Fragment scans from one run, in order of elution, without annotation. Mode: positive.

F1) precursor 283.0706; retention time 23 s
192.046 2
219.069 24
220.071 1
220.086 1
283.070 100

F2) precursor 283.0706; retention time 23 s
117.009 6
139.083 9
150.992 11
174.020 11
187.032 10
192.047 53
194.114 9
219.074 100
220.075 18
240.123 11
266.102 10
267.158 6
283.070 46

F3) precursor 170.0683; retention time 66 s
54.990 7
55.995 4
56.992 33
57.990 9
58.037 35
59.038 6
66.008 4
68.021 100
69.025 8
69.997 11
74.993 5
77.009 2
78.013 12
80.018 3
86.029 34
93.996 21
97.007 16
98.014 5
103.025 5
115.021 18
116.022 7
123.017 6
154.036 11
167.028 5

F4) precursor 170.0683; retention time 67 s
54.007 8
55.026 27
56.993 19
57.041 3
58.039 20
68.021 100
69.028 4
86.030 3
89.006 7
91.022 6
97.010 4
115.023 6
116.025 9
142.019 5

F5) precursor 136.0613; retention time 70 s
53.037 21
55.015 22
55.026 6
67.052 6
68.047 9
69.063 11
70.052 3
77.040 12
79.056 6
81.029 7
81.054 10
82.062 5
91.053 32
92.052 20
93.064 5
94.061 21
95.070 6
96.080 9
97.085 2
108.007 4
108.072 6
109.074 9
119.034 55
119.084 4
120.035 11
122.067 4
123.103 14
136.058 100

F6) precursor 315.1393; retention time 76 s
127.036 11
138.021 4
156.042 4
183.061 4
184.062 1
186.052 2
211.092 12
212.096 2
214.102 1
215.092 1
229.096 1
233.075 1
242.114 1
254.129 1
274.091 2
291.356 1
315.139 100

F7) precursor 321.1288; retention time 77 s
72.050 100
86.064 64
197.091 39
197.248 32
303.036 40
304.114 18

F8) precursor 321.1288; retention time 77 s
128.070 16
141.063 20
145.039 55
187.019 18
212.047 38
219.107 12
226.058 100
251.033 28

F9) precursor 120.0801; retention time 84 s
55.012 8
55.050 4
65.033 9
67.049 20
67.930 3
69.030 13
77.032 12
79.047 16
80.043 4
81.030 13
81.064 8
91.049 24
93.065 27
94.032 12
95.078 6
95.947 5
103.048 100
104.052 20
105.069 10
106.067 6
118.057 3

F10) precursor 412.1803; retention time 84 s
86.093 4
87.036 4
89.053 5
123.038 3
143.058 4
172.070 3
188.062 18
189.061 4
198.045 3
199.170 3
203.134 5
211.099 5
219.103 5
247.107 5
247.134 3
248.108 3
253.085 6
265.109 20
272.122 4
280.151 3
281.082 6
282.096 3
299.092 11
300.094 7
351.183 3
367.160 3
371.173 3
412.180 100

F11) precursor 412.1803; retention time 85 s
67.050 72
71.045 36
72.076 33
83.000 36
86.092 100
120.072 28
130.058 31
131.056 43
133.098 43
143.074 68
146.057 32
160.075 38
166.975 49
188.058 37
219.103 50
225.081 35
229.134 45
232.986 36
247.096 36
253.077 50
254.076 85
261.122 58
265.112 27
273.120 47
282.085 49
301.107 42
344.123 46
397.178 33

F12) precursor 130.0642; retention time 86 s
56.054 1
60.080 3
68.047 3
73.026 4
86.094 22
87.097 3
90.042 1
102.034 1
103.051 5
104.059 1
105.067 2
115.047 1
130.062 100

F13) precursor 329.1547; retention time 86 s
57.067 1
132.075 1
143.115 1
183.054 2
191.023 1
215.131 1
225.099 1
227.111 1
255.110 1
285.074 1
302.288 1
312.073 1
313.161 1
314.155 1
329.155 100

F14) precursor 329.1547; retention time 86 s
62.979 5
70.061 2
120.075 7
127.033 5
133.096 7
167.109 3
169.076 6
175.082 2
176.062 7
178.028 2
178.077 2
183.058 12
184.067 3
186.059 6
200.058 2
221.111 3
225.105 15
259.017 2
259.107 2
269.155 3
285.074 2
286.070 2
296.122 3
296.135 2
305.172 2
313.156 9
314.157 2
329.151 100

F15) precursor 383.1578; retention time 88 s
72.079 13
152.114 3
208.108 5
223.066 5
230.167 6
266.085 2
286.122 6
288.060 18
297.170 6
301.160 11
306.979 7
309.183 9
310.130 5
332.168 4
365.125 4
367.205 9
383.161 100

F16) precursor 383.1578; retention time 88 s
57.073 7
70.063 26
72.077 8
90.054 14
115.084 11
125.019 10
130.063 6
136.074 25
181.069 7
183.056 8
189.127 8
195.115 11
200.095 8
226.046 10
229.147 6
245.100 15
253.092 9
267.112 9
272.114 7
286.116 8
287.156 8
300.122 6
330.653 33
339.143 13
356.091 8
366.224 8
367.197 11
383.155 100

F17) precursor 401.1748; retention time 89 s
121.049 100
211.051 16
238.069 54
241.065 51
261.127 27
265.087 46
265.121 41
273.086 35
279.002 29
282.084 43
286.059 40
305.111 51
327.105 39
355.172 38
357.363 15
359.066 86
371.136 34
375.111 52
376.438 10
384.033 77
385.095 48

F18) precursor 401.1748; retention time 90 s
85.032 34
86.066 96
108.991 28
126.020 22
129.036 52
139.017 19
165.032 35
165.054 77
183.023 73
191.003 11
200.042 12
211.267 9
241.063 71
252.025 28
259.911 32
260.067 24
269.060 86
269.090 6
275.077 13
291.091 16
297.095 100
297.273 14
298.096 51
330.160 37
360.165 7
387.102 38

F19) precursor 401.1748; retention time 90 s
70.001 62
70.039 23
71.022 13
86.068 42
91.021 24
98.061 70
109.031 100
120.050 24
130.027 22
140.966 23
147.044 42
155.053 29
159.010 16
163.034 20
178.061 8
210.087 19
216.084 19
225.056 18
228.053 19
231.066 18
232.784 26
234.070 38
234.091 37
234.983 15
299.129 50
300.058 13
301.080 23
328.902 22

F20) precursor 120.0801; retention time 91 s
51.004 1
55.052 2
57.069 2
64.016 2
67.050 1
77.034 3
79.049 3
81.067 4
91.050 6
92.061 2
93.015 1
93.032 4
93.068 9
94.052 1
95.084 2
102.949 2
103.052 26
104.060 1
105.066 2
106.073 2
107.044 1
120.078 100

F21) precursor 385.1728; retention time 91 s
72.079 4
89.054 2
104.050 2
133.084 2
154.080 3
157.076 2
187.095 2
192.059 2
195.058 2
226.155 3
232.183 2
242.982 3
251.073 2
255.121 1
267.122 2
269.139 2
285.121 3
287.115 1
299.110 4
311.158 2
313.217 2
314.185 2
342.127 2
343.074 1
359.199 1
367.223 2
369.254 2
385.177 100

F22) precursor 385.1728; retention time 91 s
70.067 5
72.078 14
86.094 10
129.065 4
135.078 6
139.070 8
146.969 5
183.058 5
192.056 8
196.059 4
197.075 14
198.074 8
198.960 5
211.090 6
213.065 11
227.166 5
228.978 6
229.090 4
231.162 5
240.084 6
281.101 12
289.081 6
299.106 53
300.107 6
316.152 6
349.058 7
356.186 7
385.178 100

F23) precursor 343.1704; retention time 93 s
70.063 2
83.010 1
155.069 4
163.055 1
196.099 1
201.012 1
211.096 14
212.097 2
213.109 1
214.081 1
229.060 1
234.102 1
239.124 3
250.912 1
255.023 1
269.131 1
271.112 2
341.230 1
343.170 100

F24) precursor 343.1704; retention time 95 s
127.034 2
177.043 1
183.060 8
183.097 3
184.060 2
191.105 1
239.125 13
240.132 2
241.130 1
243.091 2
268.116 1
343.172 100

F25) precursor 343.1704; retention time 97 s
137.059 3
144.060 6
163.085 2
184.062 3
239.122 22
241.020 9
326.075 10
343.171 100

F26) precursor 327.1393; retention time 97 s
91.050 17
109.029 10
109.102 10
139.071 12
141.005 3
148.038 4
151.108 2
155.066 9
193.079 7
195.059 76
196.063 12
202.120 10
213.058 8
223.089 31
224.099 5
241.102 100
242.109 18
309.064 1
327.140 96

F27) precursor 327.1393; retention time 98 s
52.973 34
57.066 31
141.117 84
155.060 11
175.140 24
209.104 12
241.093 38
242.093 46
275.065 41
283.118 44
287.064 21
309.054 100
309.116 19
309.193 31
310.191 33
311.129 11
311.941 17

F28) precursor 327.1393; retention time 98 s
58.057 33
87.092 35
91.045 81
92.052 11
96.037 28
126.997 46
129.963 27
131.041 13
134.046 16
148.029 21
179.114 27
180.075 14
180.139 25
186.982 15
188.142 22
193.025 24
195.054 100
209.092 29
219.041 33
223.086 19
241.095 92
254.105 36
259.114 21
289.009 29
291.151 41
309.052 19
309.223 19
310.057 46

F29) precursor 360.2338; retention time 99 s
55.048 8
60.037 6
70.060 8
87.090 6
96.040 14
111.076 5
126.050 34
144.060 100
145.061 5
162.064 10
198.173 9
217.203 5
243.113 6
245.066 5
250.089 5
264.186 12
273.090 6
276.185 5
282.206 10
283.199 6
294.198 31
295.203 5
306.194 10
324.206 7
325.210 7
342.216 52
343.223 12
349.085 6

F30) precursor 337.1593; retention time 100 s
60.034 3
69.057 2
85.053 4
87.029 7
115.023 84
125.009 3
130.050 4
146.976 5
165.075 5
167.053 2
168.085 4
195.117 5
199.168 3
221.090 3
222.104 4
224.113 5
245.099 100
246.107 11
247.120 2
266.986 4
278.158 2
280.094 9
280.163 2
293.142 3
310.239 5
320.171 3
321.147 3
335.325 2

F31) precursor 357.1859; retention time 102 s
71.065 2
137.014 1
139.110 2
169.083 2
183.090 2
185.029 1
197.077 17
198.082 1
198.146 1
211.092 5
212.092 2
225.115 2
240.128 2
241.098 1
253.137 2
253.157 2
282.200 2
286.131 3
357.185 100

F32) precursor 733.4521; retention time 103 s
140.066 4
160.030 1
279.170 4
292.112 6
328.069 2
330.135 2
331.145 4
358.173 2
365.184 5
371.142 1
375.188 4
404.194 3
453.200 5
461.316 2
465.163 3
466.218 2
487.236 3
490.110 2
551.239 3
591.168 3
593.530 2
602.118 5
632.061 3
688.284 3
697.324 3
708.324 1
717.362 1
733.456 100

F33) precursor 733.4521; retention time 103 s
65.007 4
86.094 6
104.986 6
140.066 4
152.028 10
160.032 5
237.023 4
260.180 4
267.134 9
273.185 5
283.105 6
288.131 9
291.108 4
331.148 5
346.175 5
370.067 13
402.165 5
429.174 4
461.316 8
464.212 6
491.194 4
559.315 5
586.305 4
589.356 5
648.369 7
688.441 5
716.418 5
733.458 100

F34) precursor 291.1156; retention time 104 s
62.979 19
70.070 6
91.052 4
102.025 2
104.990 16
133.075 4
152.106 5
162.053 5
174.092 2
178.116 4
180.064 3
189.121 4
205.080 100
205.123 1
206.081 9
207.055 3
207.075 4
209.194 3
216.145 8
217.102 2
220.118 1
235.087 6
247.170 3
257.147 3
263.159 1
274.177 54
275.180 21

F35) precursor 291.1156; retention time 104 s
57.068 22
59.046 21
62.980 38
72.077 13
76.996 10
79.051 15
106.066 13
115.052 9
133.050 10
134.063 9
145.065 12
147.064 63
162.049 49
162.098 8
173.086 13
174.090 100
175.092 10
181.068 6
188.102 22
189.121 7
190.122 20
192.094 7
206.110 6
216.104 10
216.127 11
218.111 11
219.122 16
229.118 11

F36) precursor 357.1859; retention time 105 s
58.066 1
86.090 1
106.068 4
127.047 4
183.056 2
199.085 1
217.105 4
223.153 3
239.132 3
249.097 2
272.998 2
273.158 2
274.076 3
279.249 1
285.200 2
291.108 2
296.129 2
302.185 1
328.108 2
340.076 1
340.135 1
341.022 1
341.189 1
342.013 1
342.249 1
357.184 100

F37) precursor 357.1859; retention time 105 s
75.041 7
113.058 3
116.015 3
146.063 4
157.985 5
163.148 4
171.116 3
183.060 30
205.078 4
210.076 3
212.090 5
216.984 7
223.179 3
225.100 3
235.118 7
242.150 4
247.133 4
255.017 4
255.144 3
271.064 7
271.106 7
280.270 3
291.113 9
300.151 6
307.032 3
312.043 7
321.167 5
357.185 100

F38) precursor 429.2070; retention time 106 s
62.975 32
69.028 45
71.042 87
83.042 60
86.095 21
105.067 32
119.079 64
121.093 100
123.075 25
135.081 15
191.089 43
194.115 28
209.113 24
215.103 40
219.096 25
239.137 29
265.173 8
269.088 20
269.144 9
271.088 15
307.068 19
325.687 4

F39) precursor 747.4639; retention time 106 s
86.092 1
208.087 1
362.211 1
362.237 2
376.225 1
422.252 1
457.158 1
486.976 1
546.343 1
603.248 1
603.377 1
702.435 1
730.426 1
731.785 1
747.471 100

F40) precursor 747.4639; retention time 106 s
203.103 2
223.111 1
225.106 2
267.126 2
362.233 3
363.251 1
366.205 1
380.213 3
380.230 4
381.218 2
387.185 3
418.085 1
461.307 2
475.316 2
478.325 1
491.246 2
508.264 1
518.255 2
521.307 1
632.397 1
636.368 1
702.444 1
712.330 1
729.463 2
731.436 1
733.340 1
743.856 1
747.474 100

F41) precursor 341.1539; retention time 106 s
126.048 40
177.092 14
223.081 24
224.094 12
241.211 14
255.110 100
256.107 14
283.119 18
288.102 23
308.177 19
316.143 21
323.055 9
325.203 52
327.077 8

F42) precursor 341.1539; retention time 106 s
69.028 15
83.044 10
91.047 10
95.079 8
123.073 12
127.027 15
137.067 16
144.092 10
169.075 35
183.050 8
195.055 38
195.073 31
201.131 11
207.099 8
209.069 15
224.085 13
233.033 12
243.095 8
251.111 10
255.108 67
256.122 12
263.150 10
288.114 13
298.180 7
311.191 8
317.150 9
328.054 7
341.155 100

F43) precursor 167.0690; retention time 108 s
51.013 39
52.014 18
54.000 15
55.006 41
65.025 25
69.019 22
69.056 20
77.025 100
78.029 10
79.042 28
80.042 11
81.033 11
91.042 78
103.041 15
106.049 5
107.071 4
113.024 17
115.037 18
141.038 9
142.049 10
143.061 9

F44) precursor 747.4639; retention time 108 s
274.157 2
327.169 4
411.360 9
537.353 1
700.179 5
731.069 2
745.766 4
747.472 100

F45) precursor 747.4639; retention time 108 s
86.080 9
254.192 8
322.159 11
322.178 4
335.173 4
344.055 4
363.230 6
366.169 4
431.184 16
438.119 4
462.097 4
489.235 5
503.332 2
730.587 3
747.470 100

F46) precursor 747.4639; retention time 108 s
132.065 7
140.053 7
148.021 8
183.084 9
189.065 5
189.086 8
194.075 6
254.187 18
267.126 5
286.173 4
298.128 6
380.205 12
383.081 5
387.064 5
402.133 5
448.117 6
489.287 6
494.250 5
503.205 10
568.170 7
590.342 5
603.362 6
636.312 5
637.335 5
650.378 5
650.400 9
669.424 4
747.463 100

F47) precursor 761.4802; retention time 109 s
455.344 1
508.271 1
761.487 100

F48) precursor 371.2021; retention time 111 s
127.027 4
155.054 7
156.054 5
183.085 18
184.083 10
211.080 100
212.089 5
213.081 4
214.087 5
239.109 23
267.144 10
268.144 5

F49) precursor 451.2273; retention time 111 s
155.049 62
236.294 25
251.179 58
291.066 18
333.144 20
395.151 100

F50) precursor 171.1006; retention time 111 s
55.006 41
55.041 25
57.021 26
58.062 6
69.059 26
70.060 9
73.018 11
82.053 6
83.033 3
97.052 54
98.057 7
108.970 14
115.062 25
144.947 100
145.951 13
146.944 29
146.972 4
153.109 15

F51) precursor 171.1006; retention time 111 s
55.007 28
56.010 1
57.021 2
69.058 7
72.995 2
73.017 8
74.002 6
75.013 2
91.041 6
97.052 9
108.971 34
109.973 3
110.966 3
144.947 100
145.952 5
146.945 18

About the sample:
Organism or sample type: Antarctic bacteria
Mass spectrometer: Agilent QTOF
Treatment: sodium nitroprusside (SNP)
Data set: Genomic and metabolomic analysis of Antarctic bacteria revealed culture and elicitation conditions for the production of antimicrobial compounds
